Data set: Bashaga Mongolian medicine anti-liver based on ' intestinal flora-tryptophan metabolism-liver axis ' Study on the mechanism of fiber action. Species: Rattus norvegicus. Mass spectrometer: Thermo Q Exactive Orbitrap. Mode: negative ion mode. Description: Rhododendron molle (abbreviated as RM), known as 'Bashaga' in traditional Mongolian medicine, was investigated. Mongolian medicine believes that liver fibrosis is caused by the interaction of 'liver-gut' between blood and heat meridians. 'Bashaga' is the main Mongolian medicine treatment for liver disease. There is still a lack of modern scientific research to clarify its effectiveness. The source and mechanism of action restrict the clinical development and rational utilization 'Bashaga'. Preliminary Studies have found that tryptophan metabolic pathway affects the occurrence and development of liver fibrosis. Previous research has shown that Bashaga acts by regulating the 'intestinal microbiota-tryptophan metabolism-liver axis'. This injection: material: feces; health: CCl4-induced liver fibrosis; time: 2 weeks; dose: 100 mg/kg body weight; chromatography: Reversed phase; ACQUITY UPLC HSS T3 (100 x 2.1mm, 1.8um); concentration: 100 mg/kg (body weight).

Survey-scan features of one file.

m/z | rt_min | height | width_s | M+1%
489.2152 | 7.26 | 4.3e5 | 10 | -
883.4993 | 7.26 | 4.1e5 | 6 | -
900.4899 | 7.26 | 3.7e5 | 10 | -
231.9312 | 7.26 | 3.7e5 | 10 | -
553.3185 | 7.26 | 3.0e5 | 15 | -
873.5446 | 7.26 | 2.0e5 | 10 | -
487.3061 | 7.26 | 1.8e5 | 12 | -
511.3046 | 7.26 | 1.5e5 | 12 | -
905.4844 | 7.26 | 1.4e5 | 8 | -
451.3061 | 7.26 | 1.3e5 | 19 | -
467.2791 | 7.26 | 9.2e4 | 17 | -
132.8666 | 7.30 | 4.9e5 | 43 | -
459.3477 | 7.30 | 4.4e5 | 6 | -
873.4706 | 7.30 | 3.4e5 | 8 | -
187.9407 | 7.30 | 3.4e5 | 8 | -
375.1785 | 7.30 | 2.2e5 | 10 | -
453.3219 | 7.30 | 1.8e5 | 15 | -
872.4653 | 7.30 | 1.7e5 | 8 | -
515.3041 | 7.30 | 1.3e5 | 12 | -
455.2851 | 7.30 | 1.3e5 | 15 | -
637.4317 | 7.30 | 1.0e5 | 17 | -
392.1687 | 7.33 | 5.0e5 | 10 | -
544.2495 | 7.33 | 2.6e5 | 15 | -
153.8987 | 7.33 | 2.5e5 | 17 | -
531.2032 | 7.33 | 2.4e5 | 12 | -
425.2459 | 7.37 | 4.5e5 | 6 | 30
489.1944 | 7.37 | 4.0e5 | 6 | 47
457.2567 | 7.37 | 3.9e5 | 9 | -
518.1463 | 7.37 | 3.8e5 | 11 | -
539.2153 | 7.37 | 2.9e5 | 15 | -
313.2380 | 7.37 | 2.6e5 | 15 | -
164.8350 | 7.37 | 2.6e5 | 17 | -
699.3792 | 7.37 | 1.4e5 | 6 | -
516.1495 | 7.40 | 5.1e5 | 17 | -
552.1268 | 7.40 | 4.7e5 | 17 | -
128.0088 | 7.40 | 4.5e5 | 33 | -
554.1234 | 7.40 | 4.1e5 | 17 | -
527.2590 | 7.40 | 2.2e5 | 9 | 34
559.1969 | 7.40 | 2.1e5 | 17 | -
542.3692 | 7.40 | 1.9e5 | 11 | -
